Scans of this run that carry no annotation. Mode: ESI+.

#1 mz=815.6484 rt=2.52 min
idx;mz;Relative
1;110.065;2720
2;128.074;2339
3;138.055;4050
4;146.082;1654
5;167.053;1597
6;170.083;10000
7;188.094;9771
8;189.095;3157
9;218.066;3232
10;232.069;2148
11;236.084;2167
12;343.103;1559
13;405.157;1901
14;407.145;1654
15;419.158;3499
16;421.138;4753
17;423.182;1996
18;608.252;2871
19;609.218;2947
20;644.017;1825
21;657.604;1578
22;751.867;1578

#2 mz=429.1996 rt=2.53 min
idx;mz;Relative
1;127.046;1073
2;129.080;1111
3;141.002;1035
4;142.052;1578
5;159.077;7222
6;169.067;1023
7;185.060;1313
8;193.105;1061
9;197.130;10000
10;199.096;1010
11;203.113;1451
12;205.083;5869
13;206.092;1439
14;208.098;1010
15;225.138;1035
16;228.137;1237
17;245.111;1288
18;263.107;1237
19;264.994;1591
20;276.102;1338
21;340.150;1061
22;384.150;1313

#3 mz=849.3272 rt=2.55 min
idx;mz;Relative
1;128.072;801
2;138.056;1802
3;168.068;1065
4;170.083;6323
5;171.086;973
6;186.077;553
7;188.093;10000
8;189.098;2386
9;204.090;761
10;218.066;609
11;297.111;705
12;333.129;3220
13;334.135;649
14;387.213;569
15;403.136;1013
16;405.165;641
17;421.150;1907
18;536.223;1113
19;608.231;3088
20;609.224;1718
21;723.301;657
22;795.317;500

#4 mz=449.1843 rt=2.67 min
idx;mz;Relative
1;117.060;1930
2;123.073;2023
3;136.088;1744
4;164.085;1763
5;183.098;3228
6;183.998;1763
7;184.080;10000
8;185.096;3171
9;187.102;1967
10;188.024;2096
11;205.088;1595
12;224.063;1781
13;229.093;9775
14;230.108;3135
15;249.133;1763
16;252.066;1837
17;281.092;2430
18;317.064;1539
19;341.236;1577
20;349.185;1559
21;376.669;1595
22;378.117;1855

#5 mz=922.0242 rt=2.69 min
idx;mz;Relative
1;218.077;5928
2;331.045;6667
3;389.163;5332
4;406.137;5778
5;419.164;5928
6;427.026;6814
7;460.168;7036
8;497.201;6593
9;510.304;9262
10;562.959;5483
11;570.866;5630
12;592.193;5409
13;597.970;6371
14;609.129;5855
15;622.025;7257
16;654.840;5409
17;710.131;5557
18;729.083;10000
19;749.694;6150
20;774.162;8444
21;822.345;5630
22;881.306;5928

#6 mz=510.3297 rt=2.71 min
idx;mz;Relative
1;116.068;2021
2;136.930;822
3;159.065;914
4;169.157;797
5;171.151;1158
6;194.134;906
7;199.143;2147
8;200.132;1024
9;209.142;1225
10;213.122;10000
11;214.119;1527
12;238.168;1124
13;245.096;864
14;268.962;814
15;301.036;1317
16;302.080;764
17;320.036;814
18;325.191;780
19;328.146;755
20;366.129;755
21;432.659;856
22;493.129;822

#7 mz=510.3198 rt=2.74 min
idx;mz;Relative
1;116.086;1475
2;117.081;1428
3;129.093;1398
4;138.077;2158
5;171.145;2267
6;172.160;1351
7;177.036;1428
8;199.148;5293
9;208.050;1273
10;213.125;10000
11;214.128;1382
12;247.153;1569
13;289.196;1257
14;296.207;1490
15;301.070;1460
16;312.187;1414
17;317.147;1273
18;321.070;1490
19;461.183;1305
20;481.766;1428
21;491.180;1460
22;493.129;1631

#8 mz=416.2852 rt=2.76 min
idx;mz;Relative
1;129.073;1056
2;139.129;1071
3;156.030;1115
4;160.047;1364
5;191.017;1261
6;195.118;1393
7;208.065;1481
8;214.104;1290
9;216.148;1041
10;229.167;1290
11;239.086;1129
12;240.117;2024
13;250.194;1334
14;251.074;1276
15;254.226;1349
16;261.141;1510
17;286.079;1188
18;289.151;1027
19;306.105;10000
20;368.097;1041
21;373.191;1144
22;391.147;1686

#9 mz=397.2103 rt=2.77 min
idx;mz;Relative
1;113.049;823
2;115.093;928
3;115.966;1102
4;122.036;774
5;127.085;1283
6;141.057;1493
7;141.074;1869
8;155.079;1158
9;165.097;844
10;169.045;1709
11;169.062;2336
12;183.075;2294
13;183.153;6323
14;184.160;1207
15;229.110;990
16;229.162;10000
17;230.164;892
18;254.920;788
19;266.119;3521
20;267.105;920
21;274.941;781
22;351.190;788

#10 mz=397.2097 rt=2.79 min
idx;mz;Relative
1;127.086;1399
2;132.007;1147
3;132.102;1284
4;140.003;1032
5;141.067;3291
6;155.088;1238
7;159.038;1055
8;169.062;2075
9;181.115;1066
10;183.077;2466
11;183.151;7524
12;193.100;1571
13;223.137;1342
14;229.156;10000
15;250.163;1101
16;314.140;1273
17;323.098;1193
18;347.115;1147
19;350.171;1238
20;351.208;1801
21;389.197;1124
22;391.223;1147

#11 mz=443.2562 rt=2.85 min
idx;mz;Relative
1;108.056;1597
2;110.090;2134
3;130.075;1726
4;138.083;1726
5;159.088;1906
6;176.095;1449
7;185.093;2198
8;192.907;1482
9;197.127;2622
10;211.120;2443
11;212.123;1580
12;220.102;1547
13;225.124;2068
14;230.128;1873
15;233.121;10000
16;234.065;1531
17;239.100;2085
18;240.136;1580
19;258.145;1597
20;265.103;1808
21;305.183;1449
22;347.185;1498

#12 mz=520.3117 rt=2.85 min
idx;mz;Relative
1;116.074;1780
2;153.137;2136
3;159.075;870
4;181.121;2106
5;181.142;1305
6;182.140;1523
7;209.121;5654
8;210.100;1376
9;210.125;1127
10;211.142;901
11;213.110;10000
12;214.114;2090
13;225.095;870
14;237.085;1127
15;238.143;894
16;247.080;894
17;285.075;1600
18;295.081;901
19;308.186;1360
20;309.185;1104
21;311.069;917
22;493.178;870

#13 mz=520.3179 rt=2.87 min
idx;mz;Relative
1;116.065;657
2;153.135;1604
3;179.116;641
4;181.089;1326
5;181.116;775
6;181.137;706
7;182.126;684
8;186.125;615
9;209.054;764
10;209.115;3779
11;210.110;1395
12;213.112;10000
13;214.116;952
14;238.124;946
15;238.148;930
16;273.097;626
17;282.119;892
18;285.072;1021
19;307.100;802
20;309.188;630
21;438.200;797
22;487.207;609

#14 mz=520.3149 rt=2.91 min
idx;mz;Relative
1;116.065;1462
2;149.104;1678
3;153.140;1805
4;172.064;1877
5;178.893;1660
6;181.098;1481
7;181.134;2708
8;209.127;4729
9;213.122;10000
10;214.118;2130
11;216.115;1643
12;229.114;1643
13;238.159;1516
14;239.117;1481
15;265.138;1750
16;285.150;1516
17;302.148;1913
18;308.198;2220
19;309.204;1859
20;324.148;1678
21;374.156;1949
22;438.208;1553

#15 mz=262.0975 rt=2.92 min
idx;mz;Relative
1;142.015;1527
2;164.147;1245
3;168.170;884
4;170.031;1527
5;173.023;1104
6;177.058;2188
7;179.120;1366
8;183.095;1486
9;197.135;1988
10;217.073;10000
11;217.194;522
12;218.072;2049
13;219.089;7855
14;220.093;1928
15;235.058;1626
16;235.079;1366
17;245.076;2170
18;251.054;1024

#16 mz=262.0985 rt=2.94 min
idx;mz;Relative
1;118.056;5729
2;131.041;7010
3;160.096;6668
4;203.104;9827
5;209.111;7866
6;215.105;6582
7;217.055;10000
8;217.082;7776
9;219.150;2735
10;247.067;5301
11;260.112;5642

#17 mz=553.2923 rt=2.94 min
idx;mz;Relative
1;126.098;917
2;133.068;833
3;186.080;729
4;197.134;917
5;213.083;2712
6;213.124;823
7;223.060;767
8;230.114;10000
9;231.120;2189
10;280.109;992
11;329.167;757
12;330.106;1104
13;343.121;870
14;343.183;729
15;349.142;711
16;395.122;870
17;416.130;889
18;465.259;767
19;493.254;795
20;508.207;767
21;516.727;823
22;533.287;880

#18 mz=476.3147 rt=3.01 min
idx;mz;Relative
1;114.083;1356
2;120.071;1270
3;133.081;10000
4;133.110;3096
5;134.076;1582
6;141.072;1426
7;152.069;1687
8;164.068;1826
9;177.110;3652
10;185.165;1740
11;213.079;1443
12;221.131;1704
13;221.931;1896
14;245.121;2573
15;278.128;1531
16;290.123;2435
17;313.192;1826
18;360.102;1687
19;382.128;1339
20;384.160;1531
21;407.170;1512
22;459.283;1565

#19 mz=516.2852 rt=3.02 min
idx;mz;Relative
1;103.053;509
2;121.030;1172
3;125.095;569
4;135.088;483
5;138.067;479
6;140.072;462
7;159.115;637
8;179.106;659
9;199.080;483
10;201.128;791
11;205.118;997
12;206.126;526
13;229.118;1240
14;235.118;10000
15;236.115;1202
16;245.130;582
17;246.156;907
18;247.130;1425
19;264.159;997
20;265.138;1112
21;266.142;594
22;516.280;8125

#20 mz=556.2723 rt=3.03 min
idx;mz;Relative
1;98.100;739
2;103.057;591
3;220.096;471
4;221.135;553
5;225.124;476
6;230.097;520
7;235.113;1216
8;245.113;520
9;249.100;876
10;302.106;515
11;304.217;471
12;316.147;646
13;327.051;668
14;344.156;997
15;362.115;756
16;362.189;674
17;396.083;526
18;441.230;816
19;459.226;2507
20;460.231;1155
21;528.292;586
22;556.281;10000

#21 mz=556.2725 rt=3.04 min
idx;mz;Relative
1;150.993;610
2;191.124;578
3;230.108;731
4;235.095;839
5;249.096;1455
6;279.069;718
7;286.171;610
8;298.080;565
9;316.159;915
10;333.157;591
11;344.152;718
12;345.145;712
13;354.964;623
14;362.167;1163
15;459.161;1194
16;459.221;5405
17;459.287;1010
18;460.214;584
19;460.261;1036
20;512.272;623
21;552.594;584
22;556.277;10000

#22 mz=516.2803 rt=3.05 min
idx;mz;Relative
1;117.073;528
2;123.076;859
3;157.104;613
4;159.117;595
5;173.134;402
6;185.089;583
7;187.122;678
8;204.133;445
9;205.117;1147
10;219.132;1160
11;229.125;1086
12;235.115;10000
13;236.120;1414
14;237.131;552
15;246.154;1748
16;247.138;2056
17;248.142;515
18;264.156;2271
19;265.136;693
20;265.174;847
21;443.260;479
22;516.279;7192

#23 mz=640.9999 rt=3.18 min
idx;mz;Relative
1;213.115;934
2;215.132;947
3;226.173;922
4;227.080;922
5;238.158;984
6;286.204;1133
7;301.128;1046
8;341.053;922
9;374.093;1233
10;392.698;996
11;398.198;909
12;457.965;947
13;475.982;1196
14;481.145;984
15;497.196;922
16;539.998;1893
17;553.172;934
18;558.287;1021
19;559.276;1058
20;573.306;897
21;602.013;10000
22;603.004;1382

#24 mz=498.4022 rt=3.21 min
idx;mz;Relative
1;100.112;1044
2;127.084;254
3;140.077;347
4;182.156;947
5;209.161;2356
6;210.151;1904
7;211.157;378
8;226.196;1036
9;227.163;275
10;228.150;309
11;309.240;232
12;326.276;1348
13;327.281;505
14;336.225;1332
15;337.212;238
16;337.231;292
17;435.326;2908
18;436.327;916
19;453.338;10000
20;454.342;2576
21;455.331;429
22;455.369;294

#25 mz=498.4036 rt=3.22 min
idx;mz;Relative
1;100.112;1055
2;149.138;229
3;182.156;1200
4;209.168;2299
5;210.150;3770
6;213.127;248
7;226.192;1135
8;227.185;600
9;228.156;703
10;326.284;1406
11;327.269;257
12;335.244;419
13;336.227;817
14;337.227;345
15;343.310;248
16;399.073;223
17;435.270;242
18;435.335;4636
19;436.324;950
20;453.342;10000
21;454.346;3047
22;455.352;438

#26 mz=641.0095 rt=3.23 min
idx;mz;Relative
1;133.089;987
2;177.157;1216
3;202.065;1545
4;217.080;1288
5;228.078;1216
6;233.111;1130
7;281.041;1388
8;296.165;1059
9;314.117;1102
10;316.120;1073
11;362.139;1503
12;374.796;1273
13;399.233;1646
14;464.094;987
15;476.223;1331
16;519.981;1116
17;558.290;1373
18;582.025;1473
19;599.190;1173
20;602.024;10000
21;631.988;1216
22;639.403;1073

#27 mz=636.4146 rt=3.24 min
idx;mz;Relative
1;133.086;10000
2;176.071;1672
3;177.113;3054
4;178.151;3218
5;223.162;2146
6;253.130;1582
7;261.126;1746
8;275.133;1619
9;301.137;1672
10;309.192;1746
11;342.098;1964
12;409.218;1764
13;435.121;2054
14;442.096;1545
15;455.162;1909
16;466.703;1619
17;495.173;2091
18;529.054;1619
19;557.353;1545
20;558.012;1927
21;578.243;1582
22;636.411;4963

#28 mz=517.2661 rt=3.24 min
idx;mz;Relative
1;107.056;469
2;129.100;402
3;137.071;541
4;158.081;431
5;178.132;445
6;200.099;388
7;201.131;623
8;205.124;1097
9;219.142;1020
10;235.060;565
11;235.121;10000
12;236.128;1873
13;236.248;498
14;237.080;493
15;247.132;1001
16;248.137;517
17;287.195;489
18;326.155;421
19;350.172;417
20;370.160;450
21;374.199;417
22;517.267;7759

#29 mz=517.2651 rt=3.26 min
idx;mz;Relative
1;110.073;1298
2;112.062;628
3;125.071;634
4;141.058;831
5;159.119;742
6;166.072;598
7;207.127;688
8;209.167;592
9;220.152;574
10;232.136;699
11;235.123;10000
12;236.124;1178
13;238.084;814
14;247.131;1017
15;248.143;735
16;274.967;735
17;283.095;682
18;314.073;640
19;336.151;682
20;353.863;598
21;515.255;610
22;517.268;6279

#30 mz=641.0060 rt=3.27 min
idx;mz;Relative
1;135.094;3691
2;167.092;4485
3;213.114;3928
4;262.099;3491
5;270.079;3889
6;329.096;3491
7;395.962;4207
8;444.148;4207
9;503.144;3809
10;518.002;3889
11;536.223;3413
12;548.599;4961
13;564.160;3928
14;582.191;4167
15;583.221;3809
16;593.952;4048
17;602.028;10000
18;606.043;3452
19;624.755;3413
20;638.405;3809
21;639.392;3452
22;641.012;5161

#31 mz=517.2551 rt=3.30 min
idx;mz;Relative
1;110.069;914
2;123.035;760
3;161.136;442
4;173.137;539
5;177.121;636
6;187.153;411
7;207.123;1078
8;217.106;557
9;219.130;380
10;225.095;508
11;230.127;380
12;235.118;10000
13;236.115;1082
14;237.112;398
15;245.159;380
16;247.132;954
17;271.132;411
18;342.154;393
19;343.972;437
20;386.147;561
21;448.205;384
22;499.215;398

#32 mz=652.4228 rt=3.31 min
idx;mz;Relative
1;121.092;1262
2;133.088;10000
3;134.094;3018
4;157.094;1635
5;171.079;1010
6;175.069;1202
7;175.101;2729
8;177.120;6216
9;207.983;1022
10;208.137;1587
11;221.137;3042
12;223.158;1022
13;226.166;1058
14;241.094;1106
15;309.191;1106
16;353.228;1766
17;355.244;1034
18;397.240;1731
19;424.127;1154
20;441.299;1262
21;635.388;2056
22;636.393;1562

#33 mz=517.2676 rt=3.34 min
idx;mz;Relative
1;110.073;427
2;119.100;366
3;121.063;482
4;157.097;591
5;159.082;337
6;165.071;330
7;166.082;333
8;217.135;351
9;219.136;391
10;235.119;6123
11;236.102;645
12;236.126;1228
13;237.094;290
14;237.130;326
15;248.135;341
16;255.109;290
17;259.096;431
18;290.029;333
19;325.212;333
20;392.214;311
21;500.267;493
22;517.262;10000

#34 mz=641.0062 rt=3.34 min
idx;mz;Relative
1;120.980;3469
2;210.085;2194
3;212.185;1837
4;217.118;2729
5;229.086;2551
6;277.043;2524
7;296.164;2524
8;303.183;2118
9;319.064;1863
10;326.907;3035
11;327.095;2041
12;381.165;1786
13;437.202;2654
14;438.694;2092
15;445.518;2678
16;464.191;1938
17;540.008;2041
18;562.315;1863
19;596.292;1863
20;602.020;10000
21;603.030;2423
22;641.004;2705

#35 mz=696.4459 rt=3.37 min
idx;mz;Relative
1;131.071;2185
2;133.088;10000
3;136.077;1208
4;175.107;1379
5;177.115;6396
6;209.127;1233
7;213.127;1648
8;220.127;1099
9;221.153;2319
10;265.155;1624
11;276.187;1135
12;309.183;1489
13;353.222;1306
14;426.017;1172
15;453.114;1245
16;564.246;1367
17;611.255;1160
18;622.010;1123
19;679.404;2173
20;680.413;1367
21;690.361;1270
22;696.456;1184

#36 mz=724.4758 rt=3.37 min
idx;mz;Relative
1;133.085;4382
2;177.116;1584
3;178.110;2325
4;237.089;2366
5;262.137;1605
6;287.182;2181
7;326.133;1893
8;343.978;1770
9;353.196;1543
10;354.086;1770
11;372.856;1646
12;374.059;1584
13;408.031;1708
14;410.269;1852
15;475.170;1646
16;479.105;1873
17;483.076;2942
18;523.702;1770
19;567.269;2119
20;679.422;3662
21;680.444;1626
22;724.475;10000

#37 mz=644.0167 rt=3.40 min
idx;mz;Relative
1;136.085;964
2;213.128;1018
3;261.121;1127
4;273.141;854
5;274.107;1082
6;275.071;818
7;279.089;764
8;299.132;754
9;300.116;764
10;310.156;818
11;366.128;1036
12;379.925;809
13;564.240;782
14;565.586;1009
15;588.259;773
16;602.025;2081
17;603.044;1200
18;613.265;891
19;622.033;1018
20;640.999;2200
21;641.306;1064
22;644.007;10000

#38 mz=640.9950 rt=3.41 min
idx;mz;Relative
1;216.102;2637
2;243.147;2473
3;253.048;2256
4;310.103;2961
5;321.056;1902
6;340.044;2690
7;389.030;2174
8;397.186;1930
9;401.093;2798
10;427.918;2717
11;436.221;2336
12;473.881;1930
13;492.560;1930
14;518.207;2283
15;528.689;2664
16;558.306;2256
17;558.742;2827
18;574.633;2717
19;601.911;2147
20;602.042;10000
21;622.264;2310
22;632.809;2690

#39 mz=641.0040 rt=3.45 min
idx;mz;Relative
1;129.098;1671
2;147.026;1047
3;196.974;1265
4;216.125;1395
5;226.075;1163
6;274.097;1207
7;314.091;1439
8;321.105;1279
9;334.088;1090
10;365.061;1047
11;402.983;1483
12;412.098;1207
13;423.905;1541
14;475.187;1061
15;477.003;1090
16;517.909;2311
17;601.912;1061
18;602.030;10000
19;615.368;1061
20;621.990;1221
21;622.053;1860
22;641.008;2020

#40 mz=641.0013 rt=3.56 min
idx;mz;Relative
1;116.062;1655
2;156.063;1248
3;197.127;1234
4;229.197;1711
5;263.174;1234
6;296.156;1403
7;300.984;2678
8;340.097;1375
9;345.153;1360
10;359.876;1206
11;371.984;1206
12;385.153;1403
13;390.240;1346
14;394.903;1192
15;434.059;1318
16;455.999;1262
17;525.232;1556
18;601.946;1192
19;602.024;10000
20;602.088;1655
21;637.934;1262
22;640.997;2468

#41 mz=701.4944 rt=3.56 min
idx;mz;Relative
1;124.944;9216
2;154.998;8261
3;248.863;5914
4;250.043;5567
5;264.137;6086
6;273.111;7567
7;282.131;8347
8;365.047;7306
9;412.184;7478
10;424.982;6437
11;454.073;9478
12;461.055;7045
13;478.205;6086
14;514.046;5824
15;528.213;9478
16;541.169;5653
17;579.047;5824
18;622.023;10000
19;643.992;9135
20;644.066;7306
21;675.218;6261
22;685.960;6522

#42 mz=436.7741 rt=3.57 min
idx;mz;Relative
1;110.069;1089
2;113.059;1598
3;124.077;1384
4;131.069;900
5;133.086;10000
6;135.103;1136
7;146.095;1692
8;174.056;1621
9;177.054;1017
10;177.114;2520
11;185.098;887
12;225.129;1113
13;235.113;994
14;239.147;900
15;246.890;1089
16;277.097;1089
17;297.077;1124
18;318.158;1006
19;326.203;970
20;347.164;947
21;368.240;970
22;376.097;947

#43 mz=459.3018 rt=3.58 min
idx;mz;Relative
1;115.083;6284
2;118.089;3533
3;133.085;10000
4;144.045;3303
5;177.112;6147
6;184.073;4082
7;191.974;4265
8;203.127;4495
9;215.087;3210
10;225.089;3762
11;234.094;4175
12;235.016;4221
13;247.098;3350
14;265.082;3120
15;265.174;5000
16;273.096;3164
17;310.116;4312
18;319.145;3350
19;342.147;3806
20;361.176;3303
21;362.116;3945
22;367.069;2981

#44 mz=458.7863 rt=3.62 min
idx;mz;Relative
1;102.073;6357
2;111.072;3052
3;131.067;1864
4;133.086;10000
5;146.094;1864
6;155.079;1801
7;156.832;2203
8;158.959;1886
9;159.116;2288
10;163.004;2119
11;177.122;3325
12;178.085;2479
13;179.137;2310
14;197.162;1991
15;215.174;1907
16;216.101;2437
17;221.138;3918
18;222.043;2839
19;265.163;2732
20;291.128;2013
21;292.106;1759
22;441.264;1886

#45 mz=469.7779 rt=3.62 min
idx;mz;Relative
1;102.068;3925
2;133.088;10000
3;144.080;3247
4;151.112;1236
5;155.119;946
6;170.046;1032
7;177.120;4235
8;187.144;1129
9;188.106;1279
10;189.042;1204
11;193.145;1118
12;221.138;1569
13;283.180;1549
14;289.073;935
15;307.126;957
16;320.073;1183
17;331.171;1032
18;337.162;1397
19;342.152;1107
20;415.025;979
21;435.114;924
22;441.029;1193

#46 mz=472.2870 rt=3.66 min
idx;mz;Relative
1;102.069;4548
2;124.050;1495
3;133.090;7583
4;146.077;2479
5;161.097;1885
6;177.112;10000
7;184.136;2418
8;201.129;2172
9;230.122;1763
10;257.111;1639
11;269.115;1885
12;279.123;3750
13;283.107;1681
14;294.026;2316
15;296.154;2008
16;309.997;1782
17;314.177;1742
18;320.122;1885
19;338.140;1824
20;349.189;1824
21;351.157;1598
22;366.148;1578

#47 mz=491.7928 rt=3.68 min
idx;mz;Relative
1;99.050;2839
2;102.061;3920
3;127.088;2379
4;133.085;10000
5;161.060;2812
6;172.036;2271
7;177.111;4652
8;182.085;3704
9;193.105;2514
10;229.044;2541
11;243.131;2406
12;254.136;2676
13;255.147;2812
14;261.098;3136
15;261.127;3082
16;309.179;2189
17;314.154;2163
18;338.130;4435
19;353.212;2866
20;391.190;3974
21;479.674;2433
22;491.788;3434

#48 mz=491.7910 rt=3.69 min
idx;mz;Relative
1;104.032;2177
2;115.074;1501
3;124.084;1970
4;131.072;1801
5;133.087;10000
6;155.092;1782
7;163.029;1632
8;166.091;1688
9;175.124;1895
10;177.116;6963
11;192.045;1951
12;219.128;1538
13;221.129;1558
14;233.165;1914
15;259.151;2120
16;328.159;2177
17;367.074;2083
18;385.163;1558
19;401.170;2195
20;440.664;1632
21;447.206;1895
22;479.241;1632

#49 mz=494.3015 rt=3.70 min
idx;mz;Relative
1;102.066;1256
2;102.084;1708
3;111.079;961
4;124.087;1550
5;131.067;1652
6;132.103;1086
7;133.087;10000
8;134.089;939
9;164.113;883
10;177.115;1742
11;178.120;781
12;223.192;814
13;229.150;883
14;235.090;781
15;241.177;1301
16;303.142;837
17;382.976;984
18;405.120;1007
19;441.083;848
20;450.144;1063
21;474.303;928
22;491.252;961

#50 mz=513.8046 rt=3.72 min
idx;mz;Relative
1;130.059;4352
2;132.966;5390
3;133.081;9794
4;166.076;5236
5;177.117;8446
6;177.142;6013
7;199.124;4352
8;213.009;4768
9;225.110;10000
10;238.073;4352
11;251.133;4974
12;276.994;4871
13;287.152;6532
14;288.962;4716
15;320.012;4300
16;339.243;4459
17;347.205;5129
18;383.132;4974
19;394.204;4665
20;420.267;4562
21;426.125;4665
22;456.254;4404

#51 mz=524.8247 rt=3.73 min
idx;mz;Relative
1;124.102;1923
2;133.092;10000
3;140.166;1689
4;144.073;1962
5;163.076;1650
6;168.089;1631
7;177.115;5010
8;219.132;2136
9;221.114;1572
10;231.091;1631
11;253.055;1962
12;259.105;1592
13;259.157;1709
14;265.201;1980
15;267.172;1729
16;278.094;1689
17;282.154;1554
18;303.156;1631
19;376.906;1534
20;378.016;2097
21;465.134;1748
22;502.657;1670

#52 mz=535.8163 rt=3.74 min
idx;mz;Relative
1;102.065;1732
2;115.079;822
3;117.095;1104
4;133.055;1555
5;133.086;10000
6;139.992;782
7;144.078;3174
8;159.094;1144
9;166.088;927
10;166.139;1185
11;175.093;2014
12;177.110;2175
13;178.118;1104
14;200.066;934
15;221.137;2345
16;268.106;1177
17;283.161;1700
18;284.085;1112
19;350.992;798
20;402.185;782
21;406.969;846
22;507.262;870

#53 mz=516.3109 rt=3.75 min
idx;mz;Relative
1;102.070;2742
2;124.082;3826
3;133.086;10000
4;134.090;1232
5;168.108;1313
6;179.037;1445
7;209.110;1281
8;218.145;1543
9;221.144;1395
10;241.141;1461
11;252.152;1199
12;344.857;1215
13;349.008;1182
14;354.104;1313
15;372.162;1412
16;390.086;1331
17;399.015;1166
18;412.273;1478
19;440.069;1331
20;491.197;1395
21;501.182;1298
22;513.255;1248

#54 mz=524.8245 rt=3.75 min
idx;mz;Relative
1;133.085;10000
2;133.140;1223
3;134.085;1295
4;175.090;1713
5;177.105;4087
6;193.114;1122
7;196.095;1166
8;213.108;1726
9;214.123;1094
10;218.930;1223
11;221.143;3022
12;239.173;1136
13;260.829;1223
14;283.141;1064
15;305.079;1295
16;309.141;1467
17;378.116;1323
18;392.874;1108
19;426.118;1323
20;436.286;1611
21;437.244;1395
22;462.855;1482

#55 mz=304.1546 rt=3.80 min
idx;mz;Relative
1;105.068;4218
2;159.117;3432
3;166.973;3039
4;175.148;3529
5;185.096;3090
6;187.078;3580
7;194.147;3235
8;200.117;7650
9;206.130;2942
10;211.029;4903
11;220.208;4070
12;229.045;6912
13;231.051;4806
14;231.136;3039
15;239.936;3138
16;257.948;4169
17;258.147;3432
18;283.010;5000
19;285.084;3383
20;287.086;3971
21;287.143;10000
22;302.228;4660

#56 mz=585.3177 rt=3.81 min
idx;mz;Relative
1;157.103;219
2;212.206;203
3;282.188;387
4;284.088;214
5;287.115;1103
6;288.121;230
7;289.032;247
8;304.149;10000
9;305.154;1963
10;306.102;256
11;306.145;512
12;306.183;1002
13;307.141;265
14;322.076;282
15;459.139;232
16;475.961;247
17;547.251;210
18;558.009;586
19;582.304;1980
20;582.402;230
21;582.816;1593
22;583.313;903

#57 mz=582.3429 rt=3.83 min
idx;mz;Relative
1;102.075;1749
2;103.083;1124
3;110.084;1530
4;133.092;10000
5;144.078;1749
6;146.097;3152
7;155.096;2120
8;159.102;1321
9;177.118;5771
10;221.146;2306
11;230.047;1170
12;265.143;1263
13;304.163;3789
14;368.226;1251
15;372.314;1066
16;460.705;1124
17;481.210;1078
18;501.112;1078
19;503.328;1089
20;558.036;1633
21;579.307;1147
22;582.337;5259

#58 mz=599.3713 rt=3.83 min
idx;mz;Relative
1;133.090;7471
2;134.095;1312
3;144.072;2466
4;166.093;1102
5;177.115;10000
6;190.111;1438
7;198.081;966
8;199.105;1018
9;199.133;1039
10;200.128;966
11;210.120;1637
12;221.137;3315
13;265.144;1165
14;265.167;1731
15;287.177;997
16;331.195;1395
17;387.143;1217
18;391.187;1028
19;411.219;1049
20;524.164;1049
21;569.321;1071
22;570.754;1091

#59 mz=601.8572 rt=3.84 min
idx;mz;Relative
1;133.083;7358
2;134.090;3115
3;177.090;2317
4;177.113;2382
5;187.115;2805
6;198.076;3965
7;221.141;4487
8;256.140;2903
9;283.189;3328
10;285.110;6216
11;300.197;3523
12;318.203;3687
13;336.127;3083
14;337.128;2742
15;354.138;10000
16;372.126;4731
17;453.201;4062
18;471.187;3132
19;489.227;2693
20;507.283;2349
21;556.282;3394
22;584.292;4846

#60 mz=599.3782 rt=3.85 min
idx;mz;Relative
1;124.085;3940
2;133.087;8135
3;134.089;2927
4;144.078;2705
5;155.102;2817
6;177.111;8574
7;185.163;2389
8;187.114;3213
9;188.110;3196
10;198.075;10000
11;221.136;4890
12;256.134;5029
13;265.166;2184
14;267.103;2025
15;274.141;2405
16;285.109;5552
17;300.191;1868
18;336.121;3054
19;354.128;5366
20;372.151;3069
21;558.023;1978
22;584.283;2642

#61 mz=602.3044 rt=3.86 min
idx;mz;Relative
1;133.071;3181
2;133.089;5918
3;140.145;1974
4;153.065;2096
5;157.061;1940
6;170.079;2527
7;180.037;1940
8;180.066;2373
9;186.151;2062
10;198.077;6030
11;216.087;4568
12;221.140;2993
13;222.091;2417
14;239.100;2605
15;257.108;2328
16;267.098;4856
17;285.106;7241
18;336.126;2583
19;354.130;10000
20;372.147;7593
21;425.196;2184
22;471.212;2151

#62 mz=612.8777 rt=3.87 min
idx;mz;Relative
1;95.059;2458
2;116.085;1495
3;120.085;1578
4;124.088;1760
5;133.092;10000
6;135.105;1760
7;155.058;1910
8;155.111;1378
9;175.101;1594
10;178.116;1810
11;199.125;2559
12;250.979;1445
13;293.163;1262
14;309.184;2043
15;338.081;1511
16;351.201;1511
17;442.276;1246
18;479.210;1229
19;556.988;1312
20;573.354;1362
21;576.190;1462
22;611.157;1345

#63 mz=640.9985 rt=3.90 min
idx;mz;Relative
1;124.061;3164
2;133.080;3872
3;141.084;2559
4;177.107;4175
5;178.095;2930
6;187.145;2661
7;219.118;3232
8;221.138;4780
9;221.183;3198
10;230.121;3467
11;309.938;3232
12;327.195;4443
13;478.118;3232
14;486.166;2693
15;526.166;2693
16;539.996;2761
17;569.866;3333
18;570.242;4412
19;601.966;5151
20;602.002;10000
21;602.035;5928
22;603.025;2693

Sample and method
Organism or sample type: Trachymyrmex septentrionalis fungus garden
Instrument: maXis
This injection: material: fungus garden; method: C18 UHPLC, maXis Q-TOF ESI; extract: DCM:MeOH 2:1
Data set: 20180213 NSF FGA metadata MassIVE
Keywords: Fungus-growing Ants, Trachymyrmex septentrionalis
